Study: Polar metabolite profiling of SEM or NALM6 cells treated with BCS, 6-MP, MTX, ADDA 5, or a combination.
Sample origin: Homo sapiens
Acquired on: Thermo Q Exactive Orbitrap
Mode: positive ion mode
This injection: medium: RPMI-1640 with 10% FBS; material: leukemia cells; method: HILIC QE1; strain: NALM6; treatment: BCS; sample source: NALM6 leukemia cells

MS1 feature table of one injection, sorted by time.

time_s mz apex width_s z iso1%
130 163.132 8.9e5 6 - -
130 310.110 8.7e5 76 - -
130 260.185 6.0e5 16 - -
130 209.091 5.7e5 11 - -
130 240.159 5.4e5 6 - -
130 265.164 4.9e5 8 - -
130 137.096 4.4e5 16 - -
130 325.048 3.3e5 6 - -
131 353.116 8.9e5 6 - -
131 216.159 8.8e5 6 - -
131 224.028 8.2e5 5 - -
131 247.087 7.9e5 19 - -
131 219.056 7.8e5 8 - -
131 258.169 7.4e5 16 - -
131 365.008 7.1e5 6 - -
131 482.062 5.4e5 6 - -
131 239.138 4.7e5 83 - -
131 228.159 3.6e5 10 - -
131 202.180 3.3e5 29 - -
131 109.101 3.0e5 17 - -
131 227.127 2.8e5 11 - -
131 822.598 2.7e5 16 - -
133 506.086 8.5e5 13 - -
133 818.637 8.0e5 22 1 51
133 543.066 6.9e5 14 - -
133 489.089 6.3e5 6 - -
133 437.076 5.6e5 10 - -
133 183.101 5.3e5 10 - -
133 294.108 5.2e5 8 - -
133 341.170 4.6e5 8 - -
133 254.084 3.8e5 25 - -
133 844.651 3.3e5 14 - -
133 866.636 3.1e5 10 - -
134 535.022 8.8e5 16 - -
134 261.048 5.7e5 19 - -
134 261.134 5.3e5 14 - -
134 172.133 4.9e5 57 - -
134 299.003 4.9e5 21 - -
134 251.175 4.7e5 8 - -
134 181.034 3.2e5 14 - -
136 180.101 7.2e5 13 - -
136 239.165 6.5e5 6 - -
136 355.172 6.1e5 14 - -
136 239.042 5.8e5 10 - -
136 315.009 4.2e5 14 - -
136 394.070 3.5e5 35 - -
136 420.085 2.9e5 16 - -
138 404.075 8.8e5 13 - -
138 331.139 5.3e5 18 - -
138 253.081 4.1e5 10 - -
138 151.050 4.0e5 8 - -
138 135.101 3.7e5 29 - -
138 221.055 3.6e5 13 - -
138 284.206 3.4e5 11 - -
138 732.585 2.9e5 22 - -
139 450.096 6.9e5 25 - -
139 419.315 5.4e5 46 - -
139 232.108 5.4e5 16 - -
139 90.066 4.5e5 14 - -
139 664.456 4.0e5 45 - -
139 330.336 3.9e5 54 - -
139 383.155 3.3e5 10 - -
139 448.080 3.1e5 10 - -
139 738.541 2.8e5 13 - -
139 260.064 2.7e5 10 - -
139 231.123 2.6e5 6 - -
139 799.602 2.4e5 10 - -
141 158.096 3.1e5 22 - -
141 359.371 2.5e5 14 - -
141 494.085 2.3e5 27 - -
142 309.107 5.6e5 24 - -
142 264.097 4.6e5 16 - -
142 448.232 3.9e5 89 - -
142 137.059 3.7e5 6 - -
142 219.112 3.1e5 8 - -
142 202.086 3.0e5 10 - -
142 409.030 2.8e5 11 - -
142 415.967 2.7e5 6 - -
144 554.106 8.7e5 27 - -
144 178.097 8.2e5 13 - -
144 176.081 6.8e5 10 - -
144 478.091 6.5e5 29 - -
144 333.155 5.8e5 18 - -
144 184.060 5.6e5 35 - -
144 322.102 5.4e5 29 - -
144 220.107 4.7e5 16 - -
144 164.081 4.6e5 11 - -
144 136.075 4.6e5 10 - -
144 502.243 4.5e5 88 - -
144 233.091 4.4e5 25 - -
144 208.015 4.4e5 16 - -
144 300.289 4.2e5 22 - -
144 177.112 3.3e5 13 - -
144 286.097 3.2e5 40 - -
144 239.163 2.9e5 6 - -
144 242.084 2.6e5 16 - -
144 395.054 2.4e5 19 - -
144 290.094 2.0e5 8 - -
146 278.113 7.1e5 19 - -
146 249.086 6.7e5 14 - -
146 174.148 6.3e5 16 - -
146 274.273 5.7e5 19 - -
146 215.978 4.2e5 8 - -
146 237.098 3.9e5 10 - -
147 212.149 5.5e5 18 - -
147 179.081 5.1e5 38 - -
147 311.087 4.4e5 18 - -
147 222.087 4.0e5 18 - -
147 191.081 3.6e5 18 - -
147 181.097 3.4e5 32 - -
147 386.977 2.7e5 30 - -
147 140.034 2.7e5 24 - -
147 238.064 2.6e5 11 - -
149 227.175 7.4e5 14 - -
149 240.180 5.0e5 13 - -
149 413.125 4.4e5 6 - -
149 238.118 3.6e5 38 - -
149 234.076 2.2e5 27 - -
149 162.055 2.2e5 13 - -
150 206.092 8.7e5 18 - -
150 167.069 6.0e5 11 - -
150 119.060 4.8e5 24 - -
150 338.157 2.8e5 70 - -
150 354.336 2.2e5 30 - -
152 135.055 8.0e5 14 - -
152 167.140 6.5e5 10 - -
152 236.102 5.4e5 25 - -
152 289.129 4.7e5 18 - -
152 362.157 4.6e5 78 - -
152 356.167 4.5e5 60 - -
152 540.135 4.1e5 10 - -
152 109.076 4.0e5 27 - -
152 408.139 3.7e5 19 - -
152 217.108 3.6e5 11 - -
152 100.112 3.4e5 48 - -
152 147.091 2.9e5 67 - -
152 410.373 2.6e5 38 - -
152 172.152 2.4e5 24 - -
152 334.048 2.2e5 11 - -
154 475.073 8.4e5 18 1 32
154 444.379 8.2e5 60 - -
154 160.075 8.1e5 11 - -
154 138.078 6.5e5 13 - -
154 324.064 6.3e5 35 - -
154 352.059 5.1e5 16 - -
154 214.107 4.7e5 18 - -
154 385.096 4.6e5 14 - -
154 397.088 4.6e5 29 - -
154 108.068 4.4e5 13 - -
154 150.068 4.3e5 14 - -
154 107.060 4.2e5 30 - -
154 393.068 4.0e5 11 - -
154 159.157 3.5e5 68 - -
154 172.096 3.3e5 11 - -
154 158.117 3.3e5 40 - -
154 152.070 3.2e5 30 - -
154 441.332 3.0e5 8 - -
154 282.115 2.9e5 40 - -
154 427.958 2.9e5 8 - -
154 267.116 2.9e5 18 - -
154 546.077 2.8e5 13 - -
154 484.253 2.6e5 65 - -
154 157.133 2.5e5 24 - -
154 325.156 2.3e5 6 - -
154 160.096 2.1e5 35 - -
154 161.071 2.0e5 13 - -
154 84.285 1.8e5 8 - -
155 167.071 7.7e5 19 - -
155 269.076 7.0e5 21 - -
155 221.169 6.0e5 18 - -
155 127.086 4.9e5 11 - -
155 167.025 4.7e5 16 - -
155 124.075 3.7e5 10 - -
155 142.122 3.7e5 37 - -
155 119.085 2.9e5 54 - -
155 451.025 2.9e5 25 - -
155 155.106 2.7e5 11 - -
155 166.086 2.3e5 21 - -
157 138.055 6.8e5 14 - -
157 188.128 4.1e5 43 - -
157 207.076 3.8e5 22 - -
157 149.064 3.3e5 8 - -
157 282.132 3.0e5 27 - -
157 136.112 2.7e5 106 - -
157 370.167 2.4e5 14 - -
157 314.341 2.3e5 22 - -
157 284.123 2.0e5 6 - -
158 341.117 5.0e5 45 - -
158 194.092 4.9e5 18 - -
158 89.059 4.2e5 13 - -
158 181.026 3.8e5 10 - -
158 537.191 3.6e5 106 - -
158 461.358 3.0e5 44 - -
158 569.040 2.8e5 30 - -
158 264.107 2.6e5 11 - -
160 130.086 8.3e5 16 - -
160 170.117 7.1e5 35 - -
160 151.050 5.4e5 11 - -
160 341.043 4.7e5 24 - -
160 367.059 4.5e5 21 - -
